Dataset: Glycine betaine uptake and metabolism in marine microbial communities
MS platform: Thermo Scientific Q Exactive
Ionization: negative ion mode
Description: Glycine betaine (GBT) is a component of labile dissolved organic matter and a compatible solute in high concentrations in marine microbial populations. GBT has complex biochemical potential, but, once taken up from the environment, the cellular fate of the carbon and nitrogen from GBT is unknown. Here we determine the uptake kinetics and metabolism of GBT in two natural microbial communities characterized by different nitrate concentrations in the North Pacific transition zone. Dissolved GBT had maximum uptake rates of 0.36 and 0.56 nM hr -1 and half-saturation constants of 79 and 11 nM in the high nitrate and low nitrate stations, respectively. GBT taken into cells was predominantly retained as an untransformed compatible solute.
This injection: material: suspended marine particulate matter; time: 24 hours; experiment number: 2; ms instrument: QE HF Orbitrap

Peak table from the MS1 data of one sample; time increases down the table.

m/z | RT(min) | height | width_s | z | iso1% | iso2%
72.0079 | 7.33 | 1.5e5 | 11 | - | - | -
392.8197 | 7.35 | 3.1e5 | 16 | - | - | -
394.8172 | 7.35 | 1.2e5 | 9 | - | - | -
128.0343 | 7.36 | 4.6e5 | 14 | - | - | -
220.7667 | 7.38 | 2.0e5 | 52 | - | - | -
266.7346 | 7.40 | 6.2e5 | 18 | - | - | -
61.0018 | 7.40 | 5.9e5 | 7 | - | - | -
221.8955 | 7.40 | 2.7e5 | 34 | - | - | -
219.8976 | 7.40 | 1.2e5 | 14 | - | - | -
260.7409 | 7.41 | 5.5e5 | 19 | - | - | -
169.8489 | 7.41 | 4.4e5 | 61 | - | - | -
390.8218 | 7.41 | 2.4e5 | 29 | - | - | -
263.7395 | 7.43 | 2.0e5 | 22 | - | - | -
304.6804 | 7.43 | 1.3e5 | 15 | - | - | -
92.0243 | 7.44 | 6.3e5 | 8 | - | - | -
82.0287 | 7.44 | 5.5e5 | 6 | - | - | -
133.0510 | 7.44 | 4.1e5 | 16 | - | - | -
94.9127 | 7.44 | 2.8e5 | 5 | - | - | -
99.0189 | 7.44 | 2.7e5 | 18 | - | - | -
124.0506 | 7.44 | 2.7e5 | 7 | - | - | -
95.0239 | 7.44 | 2.1e5 | 8 | - | - | -
303.8868 | 7.46 | 2.7e5 | 7 | - | - | -
228.0058 | 7.48 | 2.2e5 | 25 | - | - | -
162.8402 | 7.48 | 2.1e5 | 22 | - | - | -
176.8491 | 7.48 | 1.7e5 | 29 | - | - | -
115.0390 | 7.48 | 1.0e5 | 12 | - | - | -
307.6777 | 7.54 | 2.8e5 | 27 | - | - | -
265.7375 | 7.54 | 1.8e5 | 22 | - | - | -
105.0447 | 7.55 | 4.0e5 | 22 | - | - | -
179.8437 | 7.57 | 4.5e5 | 22 | - | - | -
129.0911 | 7.57 | 1.5e5 | 12 | - | - | -
95.9790 | 7.57 | 1.5e5 | 12 | - | - | -
148.0507 | 7.65 | 6.4e5 | 9 | - | - | -
163.0617 | 7.65 | 4.8e5 | 6 | - | - | -
224.7627 | 7.65 | 3.9e5 | 19 | - | - | -
184.8224 | 7.66 | 6.4e5 | 43 | - | - | -
304.6807 | 7.66 | 1.7e5 | 6 | - | - | -
114.9352 | 7.68 | 4.8e5 | 8 | - | - | -
61.0101 | 7.68 | 2.4e5 | 26 | - | - | -
256.2364 | 7.68 | 2.0e5 | 33 | - | - | -
92.0495 | 7.68 | 1.6e5 | 53 | - | - | -
115.0390 | 7.68 | 1.3e5 | 14 | - | - | -
137.9396 | 7.68 | 1.2e5 | 7 | - | - | -
72.0079 | 7.69 | 1.4e5 | 18 | - | - | -
302.6822 | 7.69 | 9.0e4 | 6 | - | - | -
82.0287 | 7.71 | 4.7e5 | 16 | - | - | -
171.8470 | 7.71 | 1.5e5 | 12 | - | - | -
65.0134 | 7.72 | 5.0e5 | 13 | - | - | -
61.0097 | 7.72 | 1.9e5 | 18 | - | - | -
228.0051 | 7.72 | 1.9e5 | 6 | - | - | -
218.8959 | 7.72 | 1.6e5 | 40 | - | - | -
94.9127 | 7.72 | 1.3e5 | 8 | - | - | -
356.8758 | 7.75 | 1.3e5 | 11 | - | - | -
133.0511 | 7.80 | 6.9e5 | 6 | - | - | -
171.0669 | 7.80 | 6.8e5 | 7 | - | - | -
120.0557 | 7.80 | 6.1e5 | 4 | - | - | -
134.0351 | 7.80 | 5.8e5 | 4 | - | - | -
157.0512 | 7.80 | 5.4e5 | 6 | - | - | -
108.0192 | 7.80 | 5.1e5 | 7 | - | - | -
159.0669 | 7.80 | 5.0e5 | 6 | - | - | -
130.0401 | 7.80 | 5.0e5 | 4 | - | - | -
124.0507 | 7.80 | 4.8e5 | 7 | - | - | -
162.0664 | 7.80 | 4.1e5 | 9 | - | - | -
110.0349 | 7.80 | 3.7e5 | 8 | - | - | -
138.0663 | 7.80 | 3.5e5 | 8 | - | - | -
189.0774 | 7.80 | 2.7e5 | 7 | - | - | -
60.9571 | 7.80 | 2.4e5 | 18 | - | - | -
60.9785 | 7.80 | 2.1e5 | 22 | - | - | -
301.8889 | 7.80 | 1.9e5 | 8 | - | - | -
88.0029 | 7.80 | 1.7e5 | 8 | - | - | -
193.0501 | 7.80 | 1.4e5 | 13 | - | - | -
135.0555 | 7.80 | 1.3e5 | 7 | - | - | -
303.8868 | 7.80 | 1.3e5 | 10 | - | - | -
100.0393 | 7.80 | 1.2e5 | 46 | - | - | -
167.8509 | 7.86 | 3.0e5 | 56 | - | - | -
114.9352 | 7.88 | 4.7e5 | 28 | - | - | -
199.1700 | 7.88 | 1.9e5 | 46 | - | - | -
60.9565 | 7.89 | 3.5e5 | 38 | - | - | -
129.0912 | 7.90 | 1.5e5 | 9 | - | - | -
178.0715 | 7.90 | 1.3e5 | 10 | - | - | -
157.0118 | 7.90 | 8.6e4 | 6 | - | - | -
122.0845 | 7.94 | 5.9e5 | 15 | - | - | -
116.0706 | 7.94 | 1.0e5 | 10 | - | - | -
107.0240 | 7.94 | 9.7e4 | 5 | - | - | -
61.0269 | 7.95 | 3.5e5 | 48 | - | - | -
121.0510 | 7.98 | 5.9e5 | 4 | - | - | -
60.8696 | 7.98 | 5.3e5 | 5 | - | - | -
122.0350 | 7.98 | 3.5e5 | 5 | - | - | -
151.0618 | 7.98 | 2.0e5 | 28 | - | - | -
88.0028 | 7.98 | 1.8e5 | 9 | - | - | -
95.9790 | 8.00 | 1.4e5 | 45 | - | - | -
164.0347 | 8.01 | 2.5e5 | 25 | - | - | -
210.0592 | 8.01 | 1.9e5 | 29 | - | - | -
93.0335 | 8.03 | 3.9e5 | 27 | - | - | -
138.0188 | 8.03 | 2.3e5 | 15 | - | - | -
213.0735 | 8.03 | 1.8e5 | 6 | - | - | -
214.0809 | 8.04 | 2.1e5 | 6 | - | - | -
61.0043 | 8.07 | 2.4e5 | 8 | - | - | -
68.0130 | 8.09 | 5.4e5 | 5 | - | - | -
65.0134 | 8.09 | 4.8e5 | 6 | - | - | -
61.0359 | 8.09 | 3.4e5 | 71 | - | - | -
114.0187 | 8.09 | 2.8e5 | 10 | - | - | -
95.0240 | 8.09 | 2.5e5 | 6 | - | - | -
165.0187 | 8.09 | 2.4e5 | 55 | - | - | -
107.0240 | 8.09 | 2.1e5 | 7 | - | - | -
124.0507 | 8.09 | 2.1e5 | 15 | - | - | -
110.0349 | 8.09 | 1.9e5 | 12 | - | - | -
150.0665 | 8.09 | 1.9e5 | 13 | - | - | -
131.0834 | 8.09 | 1.9e5 | 19 | - | - | -
198.0781 | 8.09 | 1.2e5 | 14 | - | - | -
121.0398 | 8.09 | 9.1e4 | 11 | - | - | -
61.0172 | 8.10 | 4.5e5 | 14 | - | - | -
146.0716 | 8.10 | 1.0e5 | 13 | - | - | -
74.9927 | 8.12 | 5.3e5 | 66 | - | - | -
184.8225 | 8.12 | 1.7e5 | 11 | - | - | -
90.9702 | 8.13 | 3.1e5 | 43 | - | - | -
102.0549 | 8.13 | 1.6e5 | 22 | - | - | -
239.1401 | 8.13 | 9.9e4 | 19 | - | - | -
61.0037 | 8.16 | 3.2e5 | 13 | - | - | -
228.0024 | 8.18 | 2.2e5 | 24 | - | - | -
257.7340 | 8.19 | 2.6e5 | 9 | - | - | -
123.9011 | 8.21 | 3.6e5 | 18 | - | - | -
145.0511 | 8.23 | 4.8e5 | 5 | - | - | -
120.0557 | 8.23 | 4.5e5 | 9 | - | - | -
136.0507 | 8.23 | 2.7e5 | 15 | - | - | -
147.0668 | 8.23 | 2.4e5 | 13 | - | - | -
346.8723 | 8.23 | 2.3e5 | 15 | - | - | -
159.0668 | 8.23 | 2.2e5 | 6 | - | - | -
211.7860 | 8.23 | 1.9e5 | 8 | - | - | -
189.0778 | 8.23 | 1.7e5 | 7 | - | - | -
178.8146 | 8.23 | 1.6e5 | 11 | - | - | -
177.0777 | 8.23 | 1.4e5 | 14 | - | - | -
176.8168 | 8.23 | 1.3e5 | 5 | - | - | -
60.9567 | 8.24 | 2.9e5 | 13 | - | - | -
259.7319 | 8.24 | 2.3e5 | 9 | - | - | -
65.0133 | 8.24 | 2.2e5 | 6 | - | - | -
129.0912 | 8.24 | 1.3e5 | 20 | - | - | -
215.7814 | 8.26 | 2.4e5 | 10 | - | - | -
227.9983 | 8.26 | 2.0e5 | 10 | - | - | -
213.0735 | 8.26 | 1.5e5 | 8 | - | - | -
348.8701 | 8.27 | 1.7e5 | 15 | - | - | -
213.7837 | 8.29 | 3.3e5 | 8 | - | - | -
138.8744 | 8.29 | 2.5e5 | 9 | - | - | -
136.8766 | 8.29 | 2.1e5 | 11 | - | - | -
173.8282 | 8.33 | 1.7e5 | 22 | - | - | -
72.0079 | 8.33 | 1.3e5 | 12 | - | - | -
171.8309 | 8.35 | 5.8e5 | 21 | - | - | -
61.0043 | 8.37 | 1.8e5 | 11 | - | - | -
74.0235 | 8.37 | 1.3e5 | 27 | - | - | -
184.9267 | 8.38 | 2.5e5 | 13 | - | - | -
174.8388 | 8.38 | 1.0e5 | 8 | - | - | -
193.0503 | 8.40 | 1.6e5 | 31 | - | - | -
256.2365 | 8.40 | 1.4e5 | 19 | - | - | -
74.9607 | 8.40 | 1.2e5 | 12 | - | - | -
119.9460 | 8.40 | 9.5e4 | 11 | - | - | -
182.9296 | 8.41 | 4.7e5 | 14 | - | - | -
68.0130 | 8.41 | 2.8e5 | 11 | - | - | -
61.0359 | 8.41 | 2.5e5 | 20 | - | - | -
214.0805 | 8.41 | 1.5e5 | 16 | - | - | -
95.0240 | 8.41 | 1.3e5 | 37 | - | - | -
170.8326 | 8.41 | 9.7e4 | 12 | - | - | -
60.9568 | 8.43 | 3.1e5 | 10 | - | - | -
159.9047 | 8.45 | 3.3e5 | 20 | - | - | -
257.9394 | 8.46 | 2.0e5 | 14 | - | - | -
164.8386 | 8.46 | 1.1e5 | 33 | - | - | -
208.0613 | 8.48 | 1.5e5 | 28 | - | - | -
61.0174 | 8.49 | 5.5e5 | 19 | - | - | -
135.8939 | 8.53 | 3.4e5 | 39 | - | - | -
91.0291 | 8.54 | 4.7e5 | 25 | - | - | -
148.0507 | 8.54 | 2.9e5 | 6 | - | - | -
150.0665 | 8.54 | 2.6e5 | 5 | - | - | -
82.0287 | 8.54 | 1.7e5 | 23 | - | - | -
124.0506 | 8.54 | 1.6e5 | 31 | - | - | -
137.8909 | 8.54 | 1.3e5 | 44 | - | - | -
168.8357 | 8.56 | 7.9e4 | 9 | - | - | -
172.0623 | 8.58 | 9.3e4 | 9 | - | - | -
158.9082 | 8.59 | 1.6e5 | 25 | - | - | -
188.0925 | 8.59 | 1.4e5 | 19 | - | - | -
132.8993 | 8.61 | 1.7e5 | 38 | - | - | -
95.9790 | 8.61 | 9.2e4 | 16 | - | - | -
150.8858 | 8.63 | 1.5e5 | 29 | - | - | -
87.0188 | 8.63 | 1.2e5 | 16 | - | - | -
268.8015 | 8.63 | 1.2e5 | 12 | - | - | -
210.0591 | 8.63 | 9.6e4 | 12 | - | - | -
210.8421 | 8.63 | 7.9e4 | 7 | - | - | -
136.8622 | 8.64 | 2.8e5 | 78 | - | - | -
286.9123 | 8.64 | 1.4e5 | 18 | - | - | -
284.2684 | 8.64 | 1.3e5 | 6 | - | - | -
129.0912 | 8.64 | 1.2e5 | 12 | - | - | -
205.1596 | 8.66 | 1.7e5 | 24 | - | - | -
180.0521 | 8.66 | 1.5e5 | 11 | - | - | -
266.8042 | 8.66 | 9.5e4 | 8 | - | - | -
141.0006 | 8.66 | 8.1e4 | 14 | - | - | -
100.0393 | 8.66 | 7.2e4 | 11 | - | - | -
60.9787 | 8.67 | 2.1e5 | 17 | - | - | -
212.9479 | 8.67 | 1.7e5 | 30 | - | - | -
93.0083 | 8.67 | 1.3e5 | 13 | - | - | -
188.8474 | 8.67 | 1.0e5 | 17 | - | - | -
60.9567 | 8.69 | 1.9e5 | 7 | - | - | -
102.0550 | 8.69 | 8.8e4 | 13 | - | - | -
